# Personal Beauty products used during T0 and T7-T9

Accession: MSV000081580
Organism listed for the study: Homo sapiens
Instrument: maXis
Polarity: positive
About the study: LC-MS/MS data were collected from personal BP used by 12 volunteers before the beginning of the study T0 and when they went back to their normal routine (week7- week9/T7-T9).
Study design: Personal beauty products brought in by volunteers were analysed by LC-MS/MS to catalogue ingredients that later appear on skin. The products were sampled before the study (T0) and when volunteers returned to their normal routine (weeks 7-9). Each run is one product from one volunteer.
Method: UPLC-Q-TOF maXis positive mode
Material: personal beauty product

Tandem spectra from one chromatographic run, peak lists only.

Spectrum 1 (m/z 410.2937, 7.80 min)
high | 95.0898; 103.0464; 144.0296; 145.0406; 155.0131; 213.1969; 261.2279; 267.2681; 268.2697; 285.2821; 299.1107; 303.2885; 319.2656; 322.2798; 326.3074; 369.1603; 391.2889; 408.2929

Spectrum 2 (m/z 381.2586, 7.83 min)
high | 232.0701; 265.2468; 323.0976; 381.2594
mid | 117.0347; 149.1320; 157.0718; 178.0846; 250.0951; 267.8563; 275.2732; 279.0861; 323.2548; 338.2474; 339.8434; 359.1339; 378.1756; 379.2821

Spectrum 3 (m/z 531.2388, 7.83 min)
high | 102.0659; 103.0767; 147.0491; 167.0393; 224.9745; 227.1988; 260.9581; 284.9988; 449.1891; 465.1966; 467.1945; 485.2107; 486.2122; 487.1995; 488.2165; 490.2097; 508.2069; 509.2216

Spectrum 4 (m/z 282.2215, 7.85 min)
high | 95.0856; 147.1214; 149.1320; 151.1074; 167.1447; 169.1916; 173.1842; 242.2470; 282.2227
mid | 111.0818; 199.1095; 209.2155; 245.2193; 247.2407; 263.2302

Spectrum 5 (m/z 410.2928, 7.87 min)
high | 140.0680; 144.0415; 162.1223; 204.1374; 205.1456; 267.2651; 408.2869
mid | 109.1002; 146.0335; 185.1682; 187.1564; 231.1805; 243.1441; 250.1815; 261.2182; 285.2640; 287.2889; 408.3232

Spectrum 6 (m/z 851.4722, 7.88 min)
high | 437.2298; 438.2309; 851.4681
mid | 135.1198; 186.0918; 248.0103; 267.2742; 293.1274; 295.1903; 353.2097; 438.0479; 439.2351; 455.2394; 459.2778; 552.4363; 569.4379; 586.4998; 790.3890

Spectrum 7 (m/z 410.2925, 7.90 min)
high | 95.0875; 141.1689; 143.0078; 267.2682; 275.2005; 284.2943; 313.1974; 364.1467; 367.2832; 373.2008; 391.4302; 393.2297
mid | 178.1217; 269.0483; 285.2773; 298.3134; 311.1812; 394.8319

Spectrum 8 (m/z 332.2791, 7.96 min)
high | 171.1365
mid | 95.0836; 131.0877; 144.1440; 145.1028; 148.9936; 149.0650; 172.1373; 235.1723; 236.9378; 291.2277; 308.8989; 330.3163
low | 184.8490

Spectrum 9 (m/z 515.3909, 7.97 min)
high | 515.3929
mid | 126.1168; 227.1328; 249.1323; 257.2523; 269.1331; 329.1431; 332.1905; 341.2336; 344.7497; 442.1347; 463.1671; 466.6563; 475.4019; 493.2472; 495.4174; 507.3516; 513.4237

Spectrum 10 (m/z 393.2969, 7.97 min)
high | 393.2992
mid | 139.0206; 157.9949; 186.0076; 189.0185; 210.1424; 217.0309; 267.2643; 313.1587; 327.2307; 337.2329; 349.2454; 351.2321; 353.1386; 353.3142; 372.1973; 374.3231; 391.2532

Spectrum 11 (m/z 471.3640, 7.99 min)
high | 471.3658
mid | 168.0334; 185.1490; 190.0200; 190.8952; 308.1548; 323.2544; 449.2254; 469.3412
low | 266.1246; 283.2291; 283.2626; 308.1793; 381.2238; 429.2625; 468.9521; 469.3839; 469.4516

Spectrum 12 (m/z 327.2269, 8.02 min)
high | 284.2945; 327.2264
mid | 93.0723; 135.1173; 136.1174; 196.1690; 213.0862; 220.2141; 242.2147; 247.2373; 248.2463; 266.2534; 283.2568; 284.2680; 285.2685; 285.2964; 285.3184; 286.2751

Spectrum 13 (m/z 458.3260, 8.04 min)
high | 131.0842; 132.0895; 135.0825; 147.1171; 189.1249; 458.3264
mid | 132.8369; 148.1193; 175.1513; 183.2118; 191.1425; 208.1688; 222.1645; 224.1731; 242.9113; 280.2359; 327.2196; 420.0939

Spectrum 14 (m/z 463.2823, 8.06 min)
high | 213.1256; 214.1250; 227.1401; 463.2817
mid | 90.9918; 94.0648; 95.0098; 141.0139; 147.1165; 148.1205; 177.1062; 213.7632; 214.1528; 243.1410; 250.1406; 376.9317; 421.3503; 461.3806

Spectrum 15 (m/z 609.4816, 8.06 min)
high | 327.2253
mid | 140.0751; 188.1422; 213.1184; 213.1445; 265.2467; 282.2634; 325.2129; 328.2302; 329.2478; 338.2107; 345.2298; 405.2054; 439.2552; 465.2790; 539.7952; 606.6860; 607.7062

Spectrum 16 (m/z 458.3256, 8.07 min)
high | 117.0661; 135.0817; 147.1159; 187.1482; 458.3295
mid | 98.9884; 118.0736; 119.0889; 148.1198; 175.0914; 188.1422; 190.1353; 193.1225; 203.1497; 274.0936; 397.2216; 415.2428; 441.3243

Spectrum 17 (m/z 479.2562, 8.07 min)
high | 180.0745; 227.9305; 229.1028; 362.1655; 421.2279; 437.2330; 463.2528; 479.2574
mid | 196.9414; 215.0061; 216.9431; 221.0175; 236.1460; 334.9428; 381.2979; 435.3764; 439.2368; 458.1282

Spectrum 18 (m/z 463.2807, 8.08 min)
high | 95.0086; 213.1245; 214.1276; 463.2799
mid | 85.0996; 141.0169; 141.0215; 141.0298; 147.1284; 167.1419; 177.1147; 227.1392; 228.1389; 243.1340; 281.0986; 297.0715; 328.2454; 460.3345

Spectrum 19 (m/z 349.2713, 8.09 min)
high | 349.2712
mid | 89.0601; 111.1131; 127.0763; 148.1188; 173.0977; 225.1237; 263.1235; 306.2628; 331.9150
low | 329.1320; 344.1443; 345.8910

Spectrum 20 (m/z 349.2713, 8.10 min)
high | 349.2710
mid | 151.1121; 182.0914; 265.8036; 306.2454; 311.2405; 345.9760
low | 137.0584; 347.2788

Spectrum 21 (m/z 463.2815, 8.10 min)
high | 213.1260; 227.1388; 463.2797
mid | 95.0099; 140.0914; 141.0124; 142.0204; 150.1362; 213.1657; 213.1764; 214.1289; 215.1350; 226.8360; 319.2192; 332.1938; 373.2542; 409.9408; 461.3009

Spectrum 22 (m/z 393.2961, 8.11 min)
high | 113.1276; 149.9438; 151.1439; 157.9673; 172.0661; 223.0375; 245.0882; 255.9082; 321.1276; 327.2187; 328.2201; 335.3209; 352.2945; 353.1345; 353.2831; 354.1963; 390.9383; 391.2802

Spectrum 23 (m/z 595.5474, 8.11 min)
high | 595.5464
mid | 109.0980; 229.1955; 259.1167; 267.2674; 293.1577; 297.0714; 315.1387; 325.2698; 327.2274; 328.2273; 334.1461; 357.2484; 372.0876; 376.2329; 577.3203; 578.5423; 593.4960

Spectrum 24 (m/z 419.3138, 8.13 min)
high | 419.3142
mid | 109.0462; 111.1153; 126.0565; 149.0203; 149.9877; 171.1365; 287.2281; 319.2851; 322.2796; 325.2091; 336.1954; 351.8135; 352.7165; 357.1510; 359.3145; 382.2028; 417.2427

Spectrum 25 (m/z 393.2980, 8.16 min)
high | 351.2543; 393.2972
mid | 131.0945; 133.0954; 167.9654; 191.0271; 195.8908; 267.1277; 314.7578; 317.2173; 335.1609; 339.3484; 351.2841; 354.2899; 386.3452; 387.9568
low | 317.9968; 353.2841

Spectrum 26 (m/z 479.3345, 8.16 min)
high | 113.1361; 135.0550; 171.9644; 173.0794; 181.9466; 193.1708; 251.1444; 253.1395; 281.9425; 299.0519; 329.1465; 362.1538; 380.4363; 420.4771; 435.3619; 437.2281; 441.3030; 479.3279

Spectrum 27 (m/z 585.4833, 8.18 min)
high | 172.0116; 304.2401; 315.2267; 332.2126; 583.5408; 585.4828
mid | 210.0907; 256.2650; 303.1159; 303.2232; 305.2378; 312.2590; 362.1581; 380.7898; 447.3925; 452.2582; 565.3514; 583.2595

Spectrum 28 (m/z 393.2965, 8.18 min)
high | 132.0935; 133.1002; 147.1144; 148.1238; 202.1592; 232.1761; 304.8281; 393.3010
mid | 127.1527; 134.1119; 146.0975; 171.1159; 173.1320; 175.1599; 189.1444; 214.1529; 307.1128; 387.2333

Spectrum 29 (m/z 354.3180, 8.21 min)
high | 97.0967; 99.0646; 127.0944; 147.0852; 167.1841; 180.1840; 213.1456; 229.2139; 273.2484; 289.3379; 315.2188; 331.3037; 352.2523; 354.3178
mid | 272.2175; 310.2562; 313.2991; 315.2838

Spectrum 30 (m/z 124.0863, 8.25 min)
high | 101.1060; 124.0876

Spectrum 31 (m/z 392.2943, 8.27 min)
high | 392.2953
mid | 117.0689; 133.0956; 146.0993; 147.1123; 173.1290; 188.1476; 189.1522; 202.1602; 233.1673; 285.8447; 310.8442; 316.7711; 327.2159; 334.3168; 349.8880; 370.9532; 374.2842

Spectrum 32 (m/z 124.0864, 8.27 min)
high | 124.0863
mid | 90.5276

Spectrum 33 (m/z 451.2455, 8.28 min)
high | 451.2424
mid | 80.9463; 169.0466; 177.1120; 233.9025; 235.0928; 279.2251; 281.0785; 311.1422; 324.3274; 360.8042; 380.2810; 383.2642; 386.2395; 409.2487
low | 375.8550

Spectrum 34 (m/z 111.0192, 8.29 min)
high | 79.9780; 90.0044; 95.9715; 97.0055; 98.0057; 98.9594; 99.0120; 99.9857; 100.0144; 101.0161; 106.0162; 107.0108; 109.0150
mid | 88.0014

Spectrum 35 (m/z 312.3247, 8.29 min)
high | 310.3085; 312.3259
mid | 138.9173; 141.0908; 185.8936; 238.1080; 240.0507; 252.9781; 256.2646; 257.9604; 261.1761; 265.1299; 279.2684; 294.9099; 295.2275

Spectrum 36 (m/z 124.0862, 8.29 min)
high | 124.0867
mid | 105.9564

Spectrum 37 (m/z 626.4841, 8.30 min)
high | 89.0601; 99.1169; 117.0539; 125.0274; 127.1503; 140.0702; 179.8183; 215.0233; 300.3022; 309.1957; 421.0357; 422.7385; 447.7199; 453.2432; 582.4858; 607.1294; 626.4816
mid | 279.2684

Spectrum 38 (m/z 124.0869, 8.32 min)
high | 124.0859
mid | 111.4425
low | 111.9552

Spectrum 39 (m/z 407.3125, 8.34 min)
high | 133.1016; 202.1611; 391.3517; 407.3122
mid | 116.0646; 127.1460; 146.0926; 147.1155; 148.1195; 165.1076; 175.1204; 203.1626; 206.1472; 340.2503; 350.2606; 377.8818; 381.2048; 405.1935

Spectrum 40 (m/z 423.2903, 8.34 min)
high | 89.0546; 91.0676; 99.1130; 105.0662; 129.0766; 145.0630; 146.0695; 147.0812; 203.1411; 281.2756; 297.0650; 313.2046; 322.3087; 405.3336; 421.3181; 423.2912
mid | 165.0897; 284.1905

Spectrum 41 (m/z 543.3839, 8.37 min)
high | 543.3868
mid | 119.0847; 165.0209; 179.0677; 179.1129; 181.9228; 198.0003; 207.0646; 226.8844; 226.9712; 247.8790; 251.1354; 320.2880; 363.2940; 450.1512; 481.2154; 499.2140; 501.2225

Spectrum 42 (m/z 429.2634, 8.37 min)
high | 148.9873; 149.9928; 151.0904; 167.0009; 174.9890; 190.0505; 225.2195; 237.1094; 238.1635; 277.9416; 301.8021; 324.3264; 325.3239; 342.9106; 371.1570; 415.2598; 427.3748; 429.2688

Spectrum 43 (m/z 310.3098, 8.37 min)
high | 310.3101
mid | 167.0368; 183.1799; 184.8897; 188.1259; 197.0838; 218.8684; 230.8664; 240.2267; 243.9447; 245.1136; 250.9464; 253.0924; 284.2912; 290.8821; 293.0153; 293.2808; 295.2519

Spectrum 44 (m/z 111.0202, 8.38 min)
high | 88.0089; 97.0105; 97.0262; 98.0064; 98.9666; 100.0115; 109.0172

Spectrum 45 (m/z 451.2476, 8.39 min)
high | 451.2466
mid | 152.9630; 198.9917; 203.0193; 222.8567; 226.9441; 290.9632; 293.7472; 334.8155; 365.7989; 372.2069; 384.6983; 393.2298; 395.2192; 399.8687; 413.1691; 413.3698; 449.2865

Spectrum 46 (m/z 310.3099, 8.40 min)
high | 310.3094
mid | 82.9475; 200.8573; 229.0423; 263.1237; 270.2823; 275.2697; 291.8964
low | 125.0274; 128.1049; 137.0888; 159.1615; 218.8681; 219.8751; 258.8618; 275.2104; 304.8729

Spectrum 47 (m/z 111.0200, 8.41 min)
high | 97.0105; 97.0242; 99.0101; 99.9519; 102.0016

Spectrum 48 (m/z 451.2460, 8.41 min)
high | 451.2469
mid | 83.0000; 147.1213; 195.1182; 205.1037; 258.0149; 357.1510; 358.7909; 386.7753; 405.3614; 407.3130; 435.3893; 448.3556; 449.2063
low | 103.1028

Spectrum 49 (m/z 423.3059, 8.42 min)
high | 423.3079
mid | 112.0035; 144.0295; 146.9935; 167.0341; 171.0351; 174.9835; 197.1087; 241.1425; 259.2010; 285.1362; 323.2403; 333.8048; 341.1931; 378.3145; 384.1953; 400.2184; 421.5093

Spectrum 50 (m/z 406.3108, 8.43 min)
high | 406.3114
mid | 147.1150; 202.1572
low | 140.0681; 145.0718; 148.1137; 187.1447; 188.1532; 195.1240; 203.1407; 214.1530; 216.1758; 240.1713; 250.1817; 259.1853; 334.2449; 339.8289; 362.2717

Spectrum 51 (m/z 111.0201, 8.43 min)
high | 92.0035; 97.0145; 100.0115; 109.0215
mid | 88.0016; 98.9212; 108.8803

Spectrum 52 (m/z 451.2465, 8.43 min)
high | 405.3625; 451.2484
mid | 113.1363; 152.9582; 195.1168; 213.0025; 251.0440; 331.9627; 366.8456; 383.2690; 384.3010; 407.3736; 429.2963; 433.3755; 435.3404; 448.2720; 449.1858; 449.3754

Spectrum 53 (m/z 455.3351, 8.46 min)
high | 455.3352
mid | 99.0775; 109.0629; 170.9599; 190.0066; 226.1812; 227.2019; 299.2656; 302.7872; 315.1040; 331.0215; 350.3389; 367.2531; 400.3223; 415.2612; 437.8400; 453.2397; 453.3839

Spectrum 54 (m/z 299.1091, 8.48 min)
high | 83.9610; 159.1165; 177.0408; 211.9157; 216.0948; 282.0530; 282.2400; 297.2329; 299.1101
mid | 124.1244; 256.2617; 257.2715; 296.1987; 297.2809

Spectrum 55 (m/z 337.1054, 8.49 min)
high | 168.1387; 200.8610; 235.1328; 269.8610; 275.9167; 319.2710; 335.2995; 337.1005
mid | 182.1534; 213.1039; 236.2926; 291.8320; 294.2722; 296.1645; 297.0821; 308.8955; 311.1918; 321.3168

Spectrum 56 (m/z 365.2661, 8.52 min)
high | 365.2664
mid | 125.0297; 133.0915; 171.1342; 241.2351; 243.1037; 243.8326; 267.2740; 282.7210; 291.2650; 302.7384; 305.7309; 308.2842; 324.3170; 325.3203; 325.9121; 327.1191; 347.1790

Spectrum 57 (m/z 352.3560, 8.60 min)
high | 352.3577
mid | 91.0543; 110.1096; 111.1174; 125.1319; 131.0854; 147.0854; 167.1446; 170.1513; 181.1538; 184.1658; 191.8744; 198.1851; 268.2630; 270.1745; 271.1000; 313.3135; 331.3002

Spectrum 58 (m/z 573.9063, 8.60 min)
high | 177.1066; 178.1216; 276.1544; 286.1711; 327.2091; 395.3218; 425.1415; 437.2408; 451.9450; 509.4852; 527.9990; 528.4787; 555.2059; 563.4193; 565.8945; 569.3285; 572.3636; 573.8996

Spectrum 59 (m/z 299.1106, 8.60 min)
high | 111.9825; 189.1333; 192.8698; 203.8728; 209.0343; 217.8810; 225.0701; 230.8994; 233.9008; 252.8740; 253.1744; 254.0418; 256.2679; 258.7498; 271.0869; 279.2320; 283.1657; 297.2430

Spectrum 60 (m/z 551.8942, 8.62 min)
high | 90.0592; 117.0884; 221.1860; 253.1333; 263.0109; 265.1981; 317.6992; 352.2351; 359.2693; 381.2707; 417.2387; 421.2441; 421.3210; 481.0013; 525.2800; 527.9762; 543.3791; 543.8789
